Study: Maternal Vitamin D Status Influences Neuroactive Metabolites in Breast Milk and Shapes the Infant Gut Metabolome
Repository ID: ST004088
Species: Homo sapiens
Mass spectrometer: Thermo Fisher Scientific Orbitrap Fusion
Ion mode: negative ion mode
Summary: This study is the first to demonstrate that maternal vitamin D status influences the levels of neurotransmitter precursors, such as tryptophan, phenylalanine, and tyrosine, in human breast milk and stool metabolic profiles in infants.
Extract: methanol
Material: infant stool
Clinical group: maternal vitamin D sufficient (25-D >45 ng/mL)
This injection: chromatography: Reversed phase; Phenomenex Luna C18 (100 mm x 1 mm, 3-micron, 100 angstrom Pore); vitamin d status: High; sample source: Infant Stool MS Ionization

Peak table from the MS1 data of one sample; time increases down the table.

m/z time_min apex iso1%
117.0192 31.42 3.3e4 -
112.9855 31.42 2.4e4 -
364.9740 31.42 2.0e4 -
362.9834 31.42 2.6e4 -
202.0713 31.42 2.0e4 -
202.0716 31.45 2.3e4 -
134.8946 31.52 3.6e4 -
116.9284 31.53 6.5e4 -
144.9234 31.53 6.3e4 -
100.9335 31.53 5.2e4 -
117.0192 31.53 4.5e4 -
112.9855 31.53 2.4e4 -
132.9234 31.53 2.0e4 -
576.9557 31.54 4.7e4 -
158.0823 31.54 3.2e4 -
202.0716 31.54 2.1e4 -
116.9284 31.54 9.2e4 -
115.9206 31.54 7.0e4 -
318.9686 31.54 2.5e4 -
296.9777 31.54 2.3e4 -
202.0844 31.57 1.9e4 -
202.0714 31.59 2.1e4 -
212.9792 31.63 1.2e5 -
134.8946 31.63 3.5e4 -
115.9206 31.64 4.6e4 -
202.0719 31.68 1.8e4 -
116.9284 31.68 8.1e4 -
462.9631 31.68 7.8e4 -
115.9206 31.68 7.4e4 -
576.9556 31.68 6.4e4 -
618.4841 31.68 3.6e4 -
296.9777 31.68 2.8e4 -
418.9732 31.68 1.9e4 -
100.9335 31.69 4.2e4 -
144.9234 31.70 7.7e4 -
117.0192 31.70 4.2e4 -
112.9855 31.70 2.5e4 -
132.9234 31.70 2.3e4 -
202.0712 31.71 1.9e4 -
202.0845 31.72 2.0e4 -
202.0716 31.74 2.0e4 -
144.9234 31.75 6.7e4 -
100.9335 31.75 6.2e4 -
117.0192 31.75 3.4e4 -
362.9827 31.75 2.7e4 -
116.9285 31.77 7.1e4 -
115.9206 31.77 6.2e4 -
158.0823 31.77 3.2e4 -
362.9556 31.78 3.0e4 -
100.9335 31.85 8.2e4 -
362.9828 31.85 2.6e4 -
112.9855 31.85 2.0e4 -
202.0850 31.87 2.1e4 -
117.0192 31.87 3.8e4 -
158.0823 31.87 2.8e4 -
176.8433 31.90 3.6e4 -
202.0718 31.90 2.1e4 -
115.9206 31.91 6.9e4 -
576.9556 31.91 3.3e4 -
144.9234 31.92 9.4e4 -
100.9335 31.92 7.6e4 -
116.9284 31.92 6.9e4 -
117.0192 31.92 2.4e4 -
362.9586 31.92 2.3e4 -
158.0823 31.92 2.2e4 -
134.8946 31.94 7.2e4 -
176.8433 31.94 6.2e4 -
202.0711 31.95 2.5e4 -
178.8427 31.98 7.3e4 -
178.8404 31.98 5.0e4 -
593.4058 31.98 2.5e4 48
116.9284 31.99 8.5e4 -
176.8433 31.99 6.9e4 -
180.8401 31.99 5.1e4 -
385.1873 31.99 3.6e4 -
362.9557 31.99 2.6e4 -
439.3063 31.99 2.4e4 -
178.8428 32.01 5.6e4 -
100.9335 32.01 5.4e4 -
158.0823 32.03 2.1e4 -
178.8404 32.03 3.7e4 -
144.9234 32.05 9.1e4 -
100.9335 32.05 7.7e4 -
132.9234 32.05 3.3e4 -
117.0192 32.05 2.4e4 -
100.9335 32.08 6.3e4 -
519.3908 32.09 1.0e5 -
381.1947 32.09 9.3e4 -
115.9206 32.09 8.3e4 -
116.9284 32.09 7.8e4 -
375.2932 32.09 6.4e4 20
567.5353 32.09 6.0e4 33
613.5592 32.09 3.6e4 49
231.9317 32.09 2.6e4 -
158.0823 32.09 1.9e4 -
202.0845 32.10 2.0e4 -
100.9335 32.11 6.1e4 -
117.0192 32.11 2.1e4 -
520.3934 32.12 3.1e4 -
115.9206 32.13 7.5e4 -
176.8433 32.13 5.5e4 -
576.9557 32.13 4.5e4 -
194.9059 32.13 2.7e4 -
455.2472 32.13 2.1e4 -
382.1982 32.13 1.8e4 -
619.4786 32.13 1.8e4 -
202.0710 32.14 2.2e4 -
100.9335 32.18 7.2e4 -
117.0192 32.18 3.1e4 -
112.9855 32.18 2.5e4 -
158.0823 32.18 2.4e4 -
362.9556 32.18 2.2e4 -
136.8916 32.19 4.3e4 -
176.8433 32.20 5.7e4 -
178.8428 32.20 5.5e4 -
429.2131 32.24 8.6e4 19
136.8916 32.24 5.4e4 -
462.9631 32.24 1.0e5 9
115.9206 32.24 9.7e4 -
116.9284 32.24 9.3e4 -
176.8433 32.24 7.3e4 -
178.8430 32.24 6.8e4 -
576.9556 32.24 6.5e4 16
158.0823 32.24 3.9e4 -
455.2472 32.24 2.9e4 26
296.9777 32.24 2.8e4 -
473.2825 32.24 2.3e4 23
418.9732 32.24 2.2e4 -
202.0847 32.27 1.8e4 -
117.0193 32.29 2.1e4 -
202.0713 32.31 2.1e4 -
116.9284 32.33 7.8e4 -
176.8433 32.34 5.3e4 -
455.2472 32.34 2.6e4 -
473.2825 32.34 1.8e4 24
296.9777 32.35 1.9e4 -
115.9206 32.35 8.2e4 -
144.9234 32.36 1.0e5 -
100.9335 32.36 8.3e4 -
117.0192 32.36 5.7e4 -
158.0823 32.36 5.4e4 -
112.9855 32.36 3.4e4 -
132.9234 32.36 3.2e4 -
144.0665 32.36 2.7e4 -
344.9786 32.36 2.2e4 -
462.9631 32.37 9.7e4 10
116.9284 32.37 9.3e4 -
409.2049 32.37 7.0e4 19
576.9556 32.37 6.5e4 15
176.8433 32.37 5.1e4 -
509.3618 32.37 2.6e4 -
418.9732 32.37 2.0e4 -
117.0193 32.45 2.4e4 -
115.9206 32.46 4.2e4 -
116.9284 32.48 5.1e4 -
144.9234 32.49 7.2e4 -
117.0192 32.49 2.7e4 -
158.0823 32.49 2.1e4 -
115.9206 32.50 6.3e4 -
134.8946 32.56 7.7e4 -
202.0845 32.58 1.8e4 -
100.9335 32.59 9.7e4 -
576.9556 32.59 4.3e4 -
117.0192 32.59 2.9e4 -
112.9855 32.59 2.5e4 -
364.9742 32.59 2.0e4 -
202.0718 32.60 2.9e4 -
116.9284 32.61 7.5e4 -
144.9234 32.62 1.1e5 -
100.9335 32.62 8.7e4 -
115.9206 32.62 6.4e4 -
158.0823 32.62 3.4e4 10
132.9234 32.62 3.0e4 -
202.0713 32.62 2.0e4 -
144.0666 32.62 1.8e4 -
116.9284 32.64 6.2e4 -
134.8946 32.64 7.9e4 -
112.9855 32.65 2.7e4 -
202.0716 32.67 1.8e4 -
116.9284 32.69 4.7e4 -
100.9335 32.72 4.7e4 -
117.0192 32.74 6.3e4 -
158.0823 32.74 4.6e4 -
362.9554 32.74 3.6e4 -
112.9855 32.74 3.2e4 -
144.0666 32.74 2.3e4 -
134.8946 32.78 8.9e4 -
462.9632 32.78 7.1e4 -
617.4817 32.78 5.7e4 -
576.9556 32.78 4.6e4 21
158.0823 32.78 2.8e4 -
116.9284 32.79 6.9e4 -
100.9335 32.79 6.2e4 -
202.0716 32.79 2.1e4 -
362.9559 32.81 2.2e4 -
116.9284 32.84 1.1e5 -
115.9206 32.84 9.3e4 -
618.4841 32.84 4.0e4 -
296.9777 32.84 2.5e4 -
473.2824 32.84 1.9e4 -
418.9732 32.84 1.8e4 -
202.0845 32.84 2.1e4 -
144.9234 32.85 1.2e5 -
100.9335 32.85 9.6e4 -
117.0192 32.85 5.0e4 -
144.0666 32.85 2.1e4 -
134.8946 32.86 7.3e4 -
576.9556 32.90 5.3e4 -
116.9285 32.90 5.9e4 -
158.0823 32.90 3.5e4 -
100.9335 32.94 6.4e4 -
117.0192 32.94 4.8e4 -
158.0823 32.94 2.8e4 -
112.9855 32.94 2.7e4 -
132.9234 32.94 2.5e4 -
116.9284 32.95 5.6e4 -
202.0846 32.98 2.0e4 -
462.9631 32.99 1.0e5 -
576.9556 32.99 5.4e4 -
158.0823 32.99 3.4e4 9
115.9206 33.00 8.6e4 -
362.9557 33.00 3.4e4 -
364.9738 33.00 2.4e4 -
112.9855 33.00 2.4e4 -
116.9285 33.05 9.1e4 -
462.9632 33.05 8.3e4 11
617.4816 33.05 8.0e4 50
576.9556 33.05 6.0e4 -
519.3908 33.05 2.7e4 -
455.2472 33.05 2.1e4 21
180.8401 33.05 2.1e4 -
100.9335 33.06 8.5e4 -
117.0192 33.06 4.9e4 -
158.0823 33.06 3.2e4 -
112.9855 33.06 2.4e4 -
202.0713 33.08 1.8e4 -
178.8430 33.09 2.7e4 -
144.9234 33.10 8.6e4 -
116.9284 33.10 8.0e4 -
462.9631 33.10 7.6e4 -
117.0192 33.10 3.7e4 -
112.9855 33.10 2.4e4 -
132.9234 33.10 2.2e4 -
462.9631 33.16 1.2e5 -
144.9234 33.16 1.0e5 -
116.9284 33.16 9.6e4 -
617.4816 33.16 7.9e4 41
576.9556 33.16 6.4e4 11
158.0823 33.16 4.1e4 -
132.9234 33.16 3.5e4 -
344.9786 33.16 2.5e4 -
144.0666 33.16 2.1e4 -
595.3860 33.16 2.1e4 37
473.2825 33.16 1.9e4 38
100.9335 33.16 7.8e4 -
112.9855 33.16 3.0e4 -
202.0846 33.20 1.8e4 -
117.0192 33.23 3.4e4 -
202.0709 33.23 2.2e4 -
144.9234 33.24 8.3e4 -
116.9284 33.24 8.0e4 -
100.9335 33.24 6.8e4 -
132.9234 33.24 2.8e4 -
362.9557 33.24 2.0e4 -
519.3907 33.24 1.9e4 -
202.0853 33.25 1.8e4 -
462.9632 33.26 8.3e4 -
617.4817 33.26 6.9e4 40
116.9284 33.26 5.7e4 -
576.9556 33.26 5.0e4 -
158.0823 33.26 4.0e4 -
595.3861 33.26 2.2e4 -
202.0715 33.28 2.6e4 -
100.9335 33.29 5.7e4 -
112.9855 33.29 2.1e4 -
202.0845 33.35 1.9e4 -
144.9234 33.38 5.1e4 -
100.9335 33.38 3.8e4 -
617.4816 33.39 7.7e4 43
115.9206 33.39 5.7e4 -
117.0192 33.42 1.9e4 -
212.9792 33.43 1.1e5 -
134.8946 33.43 3.3e4 -
462.9631 33.44 7.1e4 -
576.9556 33.44 5.9e4 11
115.9206 33.44 5.7e4 -
158.0823 33.44 4.3e4 -
202.0849 33.45 2.2e4 -
100.9335 33.47 1.9e4 -
202.0845 33.50 2.1e4 -
202.0709 33.54 2.1e4 -
168.9894 33.55 1.2e5 3
144.9234 33.55 6.6e4 -
100.9335 33.55 5.2e4 -
117.0192 33.55 4.2e4 -
115.9206 33.55 3.7e4 -
112.9855 33.55 1.9e4 -
617.4816 33.55 6.8e4 40
462.9631 33.55 4.7e4 -
116.9284 33.55 4.1e4 -
202.0715 33.58 2.1e4 -
202.0844 33.58 2.0e4 -
212.9792 33.63 1.1e5 -
117.0192 33.63 3.0e4 -
212.9792 33.66 6.4e4 -
134.8946 33.66 2.9e4 -
617.4817 33.69 7.9e4 50
462.9631 33.69 5.7e4 7
576.9556 33.69 3.6e4 -
519.3907 33.69 2.2e4 -
117.0192 33.72 2.2e4 -
100.9335 33.72 2.2e4 -
202.0705 33.73 1.8e4 -
100.9335 33.77 2.4e4 -
168.9894 33.78 1.1e5 -
144.9234 33.81 4.5e4 -
202.0847 33.82 2.1e4 -
202.0716 33.84 2.3e4 -
168.9894 33.86 9.3e4 -
617.4816 33.86 9.3e4 52
462.9631 33.86 7.9e4 9
116.9285 33.86 4.5e4 -
158.0823 33.86 4.0e4 -
576.9556 33.86 3.6e4 -
519.3907 33.86 2.4e4 -
134.8946 33.86 1.8e4 -
115.9206 33.86 3.6e4 -
212.9792 33.87 5.9e4 -
116.9284 33.89 4.2e4 -
158.0823 33.89 3.6e4 -
212.9792 33.95 1.1e5 -
168.9894 33.97 8.0e4 -
202.0711 34.05 2.7e4 -
202.0846 34.05 2.0e4 -
168.9894 34.06 9.7e4 -
117.0192 34.06 3.4e4 -
112.9855 34.06 2.1e4 -
144.0666 34.06 1.8e4 -
100.9335 34.11 1.8e4 -
202.0715 34.14 2.3e4 -
212.9792 34.14 1.1e5 -
168.9894 34.14 8.1e4 -
144.9234 34.14 4.1e4 -
115.9206 34.14 3.1e4 -
100.9335 34.14 3.1e4 -
617.4817 34.15 8.1e4 44
462.9631 34.15 5.3e4 -
158.0823 34.15 3.7e4 -
576.9557 34.15 3.7e4 -
519.3908 34.15 2.5e4 -
202.0718 34.16 2.0e4 -
202.0844 34.18 2.9e4 -
202.0845 34.18 2.7e4 -
116.9284 34.19 4.1e4 -
212.9792 34.20 1.1e5 -
117.0192 34.20 2.7e4 -
618.4842 34.22 4.4e4 -
212.9792 34.27 7.2e4 -
202.0845 34.28 2.5e4 -
212.9792 34.31 5.2e4 -
116.9284 34.31 2.1e4 -
212.9792 34.35 1.1e5 -
117.0192 34.35 2.8e4 -
202.0716 34.35 2.4e4 -
100.9335 34.35 2.1e4 -
617.4817 34.36 8.1e4 47
462.9632 34.36 5.3e4 -
116.9284 34.36 3.9e4 -
115.9206 34.36 3.0e4 -
576.9557 34.36 2.9e4 13
158.0823 34.36 2.6e4 -
519.3907 34.36 2.3e4 37
100.9335 34.39 1.8e4 -
212.9792 34.40 8.2e4 -
117.0192 34.40 2.2e4 -
212.9792 34.43 7.1e4 -
115.9206 34.44 2.2e4 -
212.9792 34.47 1.2e5 -
363.9725 34.47 1.0e5 -
168.9894 34.47 7.1e4 -
117.0192 34.47 3.2e4 -
202.0845 34.47 2.0e4 -
144.9234 34.48 4.7e4 -
100.9335 34.48 3.0e4 -
202.0716 34.48 1.9e4 -
115.9206 34.50 1.8e4 -
202.0718 34.53 1.9e4 -
116.9284 34.54 3.5e4 -
519.3907 34.54 2.6e4 -
462.9632 34.56 5.7e4 -
115.9206 34.56 4.1e4 -
158.0823 34.56 2.8e4 -
617.4817 34.57 7.2e4 44
212.9792 34.57 7.2e4 -
168.9894 34.57 6.5e4 -
576.9556 34.57 2.4e4 -
100.9335 34.61 1.8e4 -
617.4817 34.62 6.9e4 40
168.9894 34.62 4.6e4 -
116.9284 34.62 3.7e4 -
